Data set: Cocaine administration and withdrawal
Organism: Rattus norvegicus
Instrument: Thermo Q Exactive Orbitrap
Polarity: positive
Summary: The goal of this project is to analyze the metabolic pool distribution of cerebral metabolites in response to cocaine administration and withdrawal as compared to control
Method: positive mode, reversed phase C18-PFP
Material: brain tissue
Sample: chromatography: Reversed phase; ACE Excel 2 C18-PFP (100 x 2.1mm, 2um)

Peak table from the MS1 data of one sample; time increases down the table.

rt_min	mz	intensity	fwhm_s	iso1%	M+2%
1.34	268.1	5.3e4	3	-	-
1.34	487.8	5.2e4	2	-	-
1.34	370.3	4.2e4	2	-	-
1.34	330.0	4.2e4	2	-	-
1.34	425.0	3.9e4	4	-	-
1.34	433.8	2.9e4	2	-	-
1.34	617.9	2.9e4	2	42	-
1.34	269.2	2.5e4	3	-	-
1.35	367.0	4.6e4	2	29	-
1.35	433.0	3.3e4	2	-	-
1.35	614.2	3.2e4	2	42	-
1.35	206.2	5.0e4	2	-	-
1.35	329.5	2.5e4	2	-	-
1.36	278.1	9.9e4	2	27	-
1.36	203.1	3.8e4	3	-	-
1.37	361.1	8.9e4	3	23	12
1.37	400.0	5.3e4	2	33	-
1.37	221.0	4.3e4	2	-	-
1.37	95.4	4.3e4	11	-	-
1.37	344.1	3.2e4	3	-	-
1.37	387.0	8.8e4	4	-	-
1.37	255.3	8.0e4	2	-	-
1.37	510.1	4.6e4	2	30	-
1.37	530.2	3.0e4	2	34	17
1.37	100.2	2.9e4	19	-	-
1.38	180.2	7.4e4	7	-	-
1.38	439.8	4.7e4	3	15	-
1.38	314.2	3.5e4	2	-	-
1.38	237.1	3.5e4	2	-	-
1.38	482.5	3.1e4	2	-	-
1.38	220.0	2.8e4	14	-	-
1.38	364.1	2.8e4	6	-	-
1.39	383.1	9.9e4	2	31	16
1.39	258.1	8.5e4	2	-	-
1.39	101.2	6.0e4	3	-	-
1.39	150.1	5.8e4	2	-	-
1.39	353.6	5.5e4	2	-	-
1.39	408.0	4.8e4	2	28	-
1.39	141.2	3.6e4	3	-	-
1.39	324.9	2.9e4	2	-	-
1.39	236.1	2.8e4	2	-	-
1.39	198.1	8.0e4	3	-	-
1.39	218.1	5.6e4	2	-	-
1.39	226.2	4.7e4	2	-	-
1.39	311.1	3.6e4	3	-	-
1.39	353.1	3.6e4	2	-	-
1.39	159.1	2.9e4	6	-	-
1.40	96.1	1.1e5	10	-	-
1.40	311.0	4.0e4	4	-	-
1.40	485.8	3.3e4	2	-	-
1.40	287.1	2.7e4	5	-	-
1.41	357.1	7.8e4	2	21	-
1.41	230.2	6.9e4	2	-	-
1.42	260.2	1.2e5	2	23	-
1.42	430.1	4.7e4	3	-	-
1.42	210.0	4.1e4	3	-	-
1.42	397.0	2.9e4	2	-	-
1.42	259.1	6.5e4	2	-	-
1.42	208.1	4.8e4	2	-	-
1.42	200.0	3.1e4	3	-	-
1.42	339.3	2.6e4	2	-	-
1.43	175.1	7.5e4	2	-	-
1.43	211.2	4.0e4	2	-	-
1.43	117.2	3.3e4	7	-	-
1.44	190.2	3.3e4	2	-	-
1.45	343.0	5.1e4	2	-	-
1.45	176.2	4.5e4	3	-	-
1.45	360.0	3.6e4	3	-	-
1.45	423.9	1.2e5	2	21	-
1.45	406.8	1.2e5	3	-	-
1.45	455.2	3.5e4	2	-	-
1.45	346.1	2.8e4	3	-	-
1.45	448.1	2.5e4	2	-	-
1.46	501.0	1.2e5	2	27	-
1.46	503.2	8.2e4	2	21	-
1.46	245.1	4.9e4	3	-	-
1.46	446.1	3.9e4	2	-	-
1.46	341.4	3.8e4	3	-	-
1.46	512.0	3.6e4	2	-	-
1.47	192.0	6.5e4	2	-	-
1.47	700.0	4.9e4	2	41	-
1.47	223.9	7.7e4	3	-	-
1.47	299.8	6.4e4	2	31	-
1.48	235.2	3.8e4	2	-	-
1.48	319.1	3.4e4	2	-	-
1.48	390.0	2.6e4	2	-	-
1.48	238.1	2.6e4	2	-	-
1.49	95.7	6.3e4	3	-	-
1.49	439.8	4.7e4	2	-	-
1.49	293.7	4.3e4	4	-	-
1.49	191.2	2.8e4	3	-	-
1.49	566.8	6.0e4	2	26	-
1.49	593.0	3.6e4	2	-	-
1.49	187.1	2.8e4	3	-	-
1.50	819.6	1.1e5	1	39	-
1.50	176.2	7.9e4	1	-	-
1.50	431.1	1.0e5	2	24	-
1.50	279.0	3.5e4	3	-	-
1.50	208.1	2.9e4	3	-	-
1.51	564.6	1.1e5	2	-	-
1.51	138.3	8.2e4	2	-	-
1.51	667.2	2.7e4	2	-	-
1.52	89.2	1.0e5	2	-	-
1.52	302.9	5.8e4	3	27	-
1.52	226.9	4.9e4	3	-	-
1.52	192.0	5.7e4	2	-	-
1.52	296.9	5.0e4	1	-	-
1.52	299.8	4.9e4	3	-	-
1.52	726.7	4.9e4	2	30	-
1.52	561.5	2.9e4	2	-	-
1.53	262.1	1.3e5	3	-	-
1.53	86.3	9.4e4	2	-	-
1.53	375.1	9.2e4	2	15	7
1.54	255.4	6.4e4	3	-	-
1.54	510.1	4.9e4	2	22	-
1.54	257.2	4.4e4	2	-	-
1.54	397.2	4.2e4	2	-	-
1.54	248.9	3.4e4	3	-	-
1.54	415.6	3.2e4	2	-	-
1.54	383.0	2.6e4	3	-	-
1.55	276.1	2.6e4	3	-	-
1.55	296.1	6.7e4	3	28	-
1.55	405.4	5.5e4	2	16	-
1.55	540.2	4.0e4	2	-	-
1.56	146.2	5.9e4	12	-	-
1.56	281.2	4.8e4	2	-	-
1.56	467.3	2.9e4	2	-	-
1.56	203.1	2.8e4	4	-	-
1.57	253.0	7.6e4	2	22	-
1.57	140.1	4.3e4	2	-	-
1.57	572.5	3.8e4	2	-	-
1.57	317.0	3.6e4	2	-	-
1.57	468.0	2.8e4	4	-	-
1.57	236.2	2.8e4	2	-	-
1.57	284.0	5.5e4	2	-	-
1.57	318.1	2.8e4	2	-	-
1.58	271.1	8.8e4	2	22	-
1.58	310.2	5.3e4	6	-	-
1.59	237.1	4.6e4	2	-	-
1.59	404.2	3.7e4	2	-	-
1.59	239.1	3.3e4	2	-	-
1.59	143.2	2.8e4	41	-	-
1.59	243.4	7.6e4	2	-	-
1.59	485.4	3.5e4	2	39	-
1.59	182.1	3.4e4	19	-	-
1.59	233.2	2.7e4	6	-	-
1.60	504.4	4.9e4	2	45	-
1.60	190.2	2.7e4	5	-	-
1.61	226.2	6.1e4	2	-	-
1.61	162.1	4.2e4	12	-	-
1.61	378.1	2.6e4	3	-	-
1.61	466.8	2.5e4	2	-	-
1.62	221.1	3.8e4	2	-	-
1.62	335.2	3.0e4	2	-	-
1.63	95.3	4.6e4	7	-	-
1.63	189.1	3.5e4	3	-	-
1.64	569.1	4.2e4	2	23	-
1.64	259.2	3.1e4	2	-	-
1.64	227.9	8.6e4	2	-	-
1.64	153.1	8.4e4	8	-	-
1.64	253.2	7.0e4	2	20	-
1.64	234.1	4.8e4	4	-	-
1.64	427.2	4.7e4	2	33	-
1.64	269.0	4.1e4	2	-	-
1.64	389.1	2.9e4	2	31	-
1.64	339.2	2.7e4	2	-	-
1.64	227.0	2.7e4	3	-	-
1.64	268.3	2.6e4	2	-	-
1.65	456.0	1.1e5	2	13	7
1.65	342.2	2.5e4	3	-	-
1.66	168.3	9.2e4	8	-	-
1.66	264.1	4.4e4	3	-	-
1.66	257.1	2.5e4	3	-	-
1.66	215.0	3.4e4	5	-	-
1.66	200.1	2.8e4	10	-	-
1.67	302.2	3.8e4	2	-	-
1.68	479.5	7.0e4	2	9	-
1.68	360.0	4.6e4	2	-	-
1.68	298.1	4.0e4	2	-	-
1.68	315.2	6.8e4	2	-	-
1.68	412.0	4.4e4	3	-	-
1.68	80.3	3.4e4	11	-	-
1.68	481.8	2.9e4	4	-	-
1.69	293.1	4.8e4	2	-	-
1.69	218.1	4.7e4	3	-	-
1.70	423.3	9.0e4	2	-	-
1.70	348.1	4.7e4	6	33	20
1.70	226.1	4.5e4	2	-	-
1.70	563.8	3.9e4	2	-	-
1.70	339.0	3.6e4	2	-	-
1.70	460.1	3.0e4	3	-	-
1.70	374.2	2.7e4	2	-	-
1.71	217.1	5.2e4	8	-	-
1.71	404.1	5.0e4	2	-	-
1.71	498.4	3.7e4	2	41	23
1.71	165.0	2.6e4	21	-	-
1.71	95.5	8.8e4	11	-	-
1.71	100.2	8.2e4	3	-	-
1.71	283.0	2.9e4	3	-	-
1.72	366.2	1.0e5	2	22	13
